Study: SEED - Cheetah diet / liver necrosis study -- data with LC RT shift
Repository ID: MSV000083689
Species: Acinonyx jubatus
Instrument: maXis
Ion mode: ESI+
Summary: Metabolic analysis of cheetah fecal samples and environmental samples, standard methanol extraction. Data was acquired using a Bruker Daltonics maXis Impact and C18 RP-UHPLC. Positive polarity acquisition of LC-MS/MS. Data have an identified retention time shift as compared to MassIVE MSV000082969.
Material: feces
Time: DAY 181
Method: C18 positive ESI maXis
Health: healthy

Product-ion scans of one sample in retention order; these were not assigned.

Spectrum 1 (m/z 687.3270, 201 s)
72.0800,5
86.0978,8
104.0518,21
116.0715,6
129.1040,5
136.0765,7
146.0638,5
159.0574,32
162.0535,6
172.0432,5
173.0929,9
187.1092,6
187.1409,5
189.0680,7
206.1178,26
211.1431,10
216.0984,5
231.0829,6
231.1704,22
234.1117,16
248.0768,8
261.1196,6
262.1153,5
267.1165,28
268.1156,8
276.0725,12
288.1353,10
289.1399,7
293.0958,100
294.0981,11
311.1065,4
392.1646,27
394.1602,5
456.7290,6
523.2585,7
541.2657,9

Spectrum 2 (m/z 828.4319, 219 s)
70.0638,7
101.0723,8
105.0648,10
167.0777,6
173.0918,14
183.1112,6
185.0906,11
198.0893,7
216.0975,18
228.1324,13
229.1175,35
246.1448,26
285.1514,6
295.1420,18
298.1467,6
313.1511,25
314.1511,7
316.1585,8
329.1779,5
331.1603,8
333.1756,12
343.1573,9
412.2196,8
413.1987,10
429.1974,6
430.2293,100
431.2362,25
432.2365,9
449.7461,6
543.3158,12
554.2610,6
641.2982,8
672.3011,7
758.3906,7
768.3466,9
785.3824,22

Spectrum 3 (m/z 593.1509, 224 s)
86.0975,6
115.0863,4
137.0596,45
151.0412,8
151.0732,4
167.0756,4
171.1128,4
179.0705,33
180.0723,5
180.1049,4
181.0496,100
182.0499,14
183.0518,5
187.1076,5
227.1779,5
229.1536,4
256.0707,5
288.1903,4
291.1233,5
300.1621,5
328.1885,7
343.1668,13

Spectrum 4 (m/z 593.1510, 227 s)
129.1031,4
137.0591,17
151.0373,12
167.0697,7
179.0703,23
181.0495,100
182.0532,8
215.1343,4

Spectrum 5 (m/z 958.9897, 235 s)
216.0977,9
228.1343,9
229.1190,8
234.1215,5
246.1446,13
262.1178,7
295.1408,13
313.1505,17
333.1776,7
375.2024,7
412.2205,5
413.2041,6
430.2296,100
431.2326,26
432.2327,4
543.3147,9
758.4034,5

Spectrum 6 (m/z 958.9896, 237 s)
70.0649,5
185.0937,7
216.0999,14
228.1370,10
229.1140,11
234.1229,9
246.1451,6
262.1185,6
285.1592,6
295.1377,15
296.1378,5
313.1523,25
333.1783,7
384.2289,5
412.2192,11
417.2253,5
430.2305,100
431.2360,30
432.2395,5
441.1863,5
446.2393,5
543.3168,8
672.2803,6

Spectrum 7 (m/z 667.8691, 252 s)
70.0659,6
169.1335,9
183.1459,6
197.1279,6
211.1455,10
214.1172,5
229.1539,100
230.1572,13
370.1322,4
407.2680,6

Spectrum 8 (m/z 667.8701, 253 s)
70.0658,7
86.0970,5
169.1311,6
172.0701,7
183.1506,7
211.1439,11
214.1184,5
229.1547,100
230.1578,17
311.1674,4
635.4131,4

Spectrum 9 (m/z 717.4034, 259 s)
70.0650,11
155.0441,5
169.1317,12
183.1490,63
184.1584,5
197.1281,13
199.0732,5
201.1227,5
211.1443,77
212.1496,5
214.1178,11
231.1408,5
231.1700,18
241.0935,7
259.1037,11
308.1977,5
313.1100,5
328.2228,100
329.2336,13
342.1490,6
343.1631,5
370.1356,12
379.2751,11
388.1470,12
407.2635,15
408.2661,7
463.2288,5
470.1915,5
524.3445,18
584.2342,11
655.3120,8
682.3168,6
683.2968,8
684.3053,13
700.3264,10
701.3305,10

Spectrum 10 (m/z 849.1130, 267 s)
271.0596,78
272.0643,18
309.0070,26
327.0175,29
328.0211,4
345.0285,47
346.0310,8
363.0386,49
364.0452,6
444.0315,5
565.0683,5
579.0606,100
580.0616,33
581.0651,9
583.0572,4
594.0237,4
597.0699,66
598.0757,22
599.0735,5

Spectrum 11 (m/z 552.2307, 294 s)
91.0538,6
95.0886,7
147.1147,6
149.1341,6
201.1628,6
215.1785,7
243.2087,10
311.2635,6
321.1319,6
337.2530,6
357.2906,5
373.2740,11
393.2123,6
395.2271,86
396.2322,26
411.2019,14
412.2267,13
413.2379,100
414.2387,29
429.2303,12
431.2454,37
432.2567,11
491.1867,7
493.1914,82
494.1976,28
495.1976,10
502.3364,6
509.1865,6
511.2013,51
512.2047,21
513.2101,7

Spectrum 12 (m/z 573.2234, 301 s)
166.0863,26
283.0599,27
448.1394,100
449.1445,40
450.1436,5

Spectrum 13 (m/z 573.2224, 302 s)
166.0862,26
283.0604,19
448.1401,100
449.1408,23
450.1497,4

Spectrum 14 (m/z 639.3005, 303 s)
273.1577,6
301.1533,100
302.1550,20
313.1235,6
431.1826,22
475.2030,5
639.2982,10

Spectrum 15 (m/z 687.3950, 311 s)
161.1302,4
175.1448,4
195.1380,5
229.1940,5
339.2735,10
357.2787,100
358.2815,29

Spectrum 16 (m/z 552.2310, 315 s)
163.1476,6
175.1507,5
201.1651,6
215.1835,4
331.0525,4
339.2702,4
349.0616,5
357.2801,18
395.2260,65
396.2299,23
413.2370,88
414.2408,27
415.2415,4
431.2482,37
432.2480,8
449.2586,7
465.2567,4
493.1936,100
494.1992,25
495.2018,9
511.2044,83
512.2074,20
513.2026,8
529.2133,42
530.2201,11
531.2249,4

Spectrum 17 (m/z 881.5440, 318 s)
337.2524,4
355.2635,100
356.2668,20
357.2777,56
358.2832,13
373.2728,67
374.2766,18
375.2861,5

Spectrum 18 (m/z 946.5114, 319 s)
141.0168,5
147.0638,4
203.1800,7
215.1790,4
339.2682,9
357.2794,100
358.2812,24
375.2866,5
423.3620,30
424.3665,12
441.3698,24
442.3763,11
599.3933,5

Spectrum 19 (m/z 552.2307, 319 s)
135.1184,7
161.1320,7
215.1791,5
243.2074,6
319.1589,5
337.1737,4
357.2802,11
395.2264,67
396.2294,19
399.1178,4
413.2364,98
414.2371,15
431.2500,28
432.2404,7
449.2664,5
475.1822,6
493.1931,81
494.1947,23
495.1991,5
511.1449,4
511.2046,100
512.2077,28
513.2101,9
529.2129,69
530.2194,16
547.2254,15
548.2256,5
549.2270,7

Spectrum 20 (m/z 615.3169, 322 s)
146.0573,7
190.0864,4
202.0842,46
203.0880,7
281.1620,7
313.1534,100
314.1566,21
325.1514,46
326.1551,20
431.2796,5
490.2341,4
491.2301,5
513.3571,17
514.3540,11
575.3252,25
576.3203,5
593.3354,40
594.3373,11
595.3333,5
611.3458,10
612.3486,8
615.3174,51

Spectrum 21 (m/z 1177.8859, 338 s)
339.2690,6
357.2791,100
358.2824,26
375.2893,23
376.2928,7

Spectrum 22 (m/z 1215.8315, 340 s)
823.5396,100
824.5428,52
825.5463,14

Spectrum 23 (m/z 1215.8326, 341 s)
435.2498,8
819.5074,9
820.5134,9
821.5239,79
822.5287,44
823.5392,100
824.5425,45
825.5396,13
826.5397,5
827.5343,4

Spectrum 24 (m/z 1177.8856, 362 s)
339.2684,6
357.2791,100
358.2824,27
375.2893,20
376.2930,6
785.5931,19
786.5963,11

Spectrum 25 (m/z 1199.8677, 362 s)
415.2823,100
416.2858,26
417.2893,4
433.2930,12
807.5750,19
808.5786,10

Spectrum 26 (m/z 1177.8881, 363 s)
339.2686,15
357.2794,100
358.2827,58
359.2859,7
375.2897,37
376.2931,10
393.3004,4
767.5832,6
785.5939,26
786.5973,15
787.6011,4

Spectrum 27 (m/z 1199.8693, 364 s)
413.2668,4
415.2827,100
416.2861,26
417.2894,4
433.2932,12
807.5753,18
808.5792,10

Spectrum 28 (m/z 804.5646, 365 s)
357.2791,10
413.2666,100
414.2699,26
415.2816,33
416.2858,6

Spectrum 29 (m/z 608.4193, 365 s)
109.1004,6
195.1372,5
215.1797,8
337.2527,11
338.2594,6
339.2637,4
355.2645,27
356.2655,8
357.2795,100
358.2842,24
359.2857,5
373.2745,6
392.2507,6
401.2521,21
401.7565,11
402.2595,11
402.7601,6
403.2615,5
410.2565,46
410.7596,24
411.2269,6
411.2630,18
411.7680,7
412.2701,6
413.2495,6
429.2316,66
430.2354,18
431.2461,16
432.2498,5
447.2426,80
448.2470,18
449.2595,20
450.2601,8
465.2531,15
466.2615,5
467.2638,5

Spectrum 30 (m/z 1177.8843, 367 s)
339.2713,8
340.2720,7
357.2783,100
358.2846,26
359.2889,5
375.2884,18
376.2996,7
785.5920,9
786.5917,6

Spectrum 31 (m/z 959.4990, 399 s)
127.0408,4
169.0489,7
959.5031,100

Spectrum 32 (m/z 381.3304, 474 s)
111.0349,8
112.0334,6
127.0305,11
129.0301,5
129.0494,27
145.0420,25
249.0434,7
363.3166,12
365.3052,8
366.3001,8
381.3284,100

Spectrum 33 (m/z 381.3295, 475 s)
111.0361,15
113.0161,9
127.0342,16
129.0470,27
131.0264,6
131.0434,5
145.0421,20
347.2978,6
363.3179,11
365.3008,12
381.3293,100

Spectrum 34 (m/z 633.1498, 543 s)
207.0352,2
223.0649,5
224.0647,1
225.0563,2
226.0607,1
268.0030,2
268.9997,2
282.0499,3
285.0054,2
287.0059,4
299.0623,3
300.0588,1
301.0687,2
323.1454,2
343.0159,1
344.0187,1
355.0684,4
356.0685,6
357.0665,7
358.0684,4
361.0268,3
362.0240,1
371.1018,2
373.0883,1
631.4686,2
633.1503,100

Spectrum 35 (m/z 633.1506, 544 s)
151.0437,1
223.0647,4
224.0632,1
225.0613,2
227.0419,2
268.9934,1
283.0511,2
284.0456,1
285.0104,4
286.0106,2
287.0071,2
295.1447,1
299.0645,3
300.0614,2
301.0583,4
343.0139,3
355.0714,2
356.0707,2
357.0717,7
358.0704,2
361.0280,1
374.0936,2
431.0851,2
633.1495,100

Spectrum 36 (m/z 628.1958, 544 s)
73.0466,12
123.0421,8
149.0450,8
167.0561,5
184.8875,7
207.0373,5
223.0635,61
224.0609,13
225.0405,19
226.0434,8
227.0303,5
266.9997,16
267.9957,5
268.9917,5
281.0511,18
283.0474,6
285.0103,41
286.0087,6
287.0081,5
297.0802,9
299.0618,33
300.0580,10
301.0627,6
341.0183,8
355.0700,100
356.0721,32
357.0713,23
359.0217,16
360.0281,13
371.0996,10
373.0855,6
429.0930,13
430.0872,8
625.3241,5
625.3927,14
626.3975,7

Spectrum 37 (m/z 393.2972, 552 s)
149.0228,5
163.0737,8
281.1694,12
335.1768,5
393.2989,100

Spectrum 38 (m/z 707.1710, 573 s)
137.0599,1
149.0443,1
167.0556,1
200.9469,1
223.0623,3
225.0593,1
226.0442,1
267.0002,1
281.0573,1
285.0185,1
287.0064,1
299.0648,2
301.0568,1
341.0210,1
343.0099,1
355.0665,2
356.0660,2
357.0663,2
358.0649,1
359.0287,1
360.0320,1
361.0190,1
362.0293,1
372.0971,1
373.1053,1
431.0939,1
707.1684,100

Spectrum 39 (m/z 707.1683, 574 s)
223.0631,2
224.0627,1
225.0385,1
225.0603,1
268.0016,1
268.9999,1
285.0110,2
286.0120,1
287.0104,1
299.0648,1
301.0587,1
341.0204,1
343.0131,1
355.0691,2
356.0734,3
357.0636,2
358.0702,1
359.0299,1
359.0678,1
361.0231,1
373.0984,1
430.0953,1
431.0846,1
705.5226,1
707.1677,100

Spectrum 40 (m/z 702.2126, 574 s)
123.0402,6
147.0639,5
149.0426,9
167.0544,10
207.0355,5
223.0623,46
224.0631,5
225.0428,12
266.9960,9
268.9949,4
281.0505,14
282.0489,5
285.0118,14
297.0840,9
299.0619,37
300.0605,11
301.0619,4
303.0191,4
341.0186,18
342.0202,6
343.0140,9
355.0685,100
356.0701,31
357.0694,17
359.0300,41
360.0261,10
361.0284,7
362.0320,5
371.0999,22
372.1005,9
429.0903,19
430.0892,13
445.1218,7
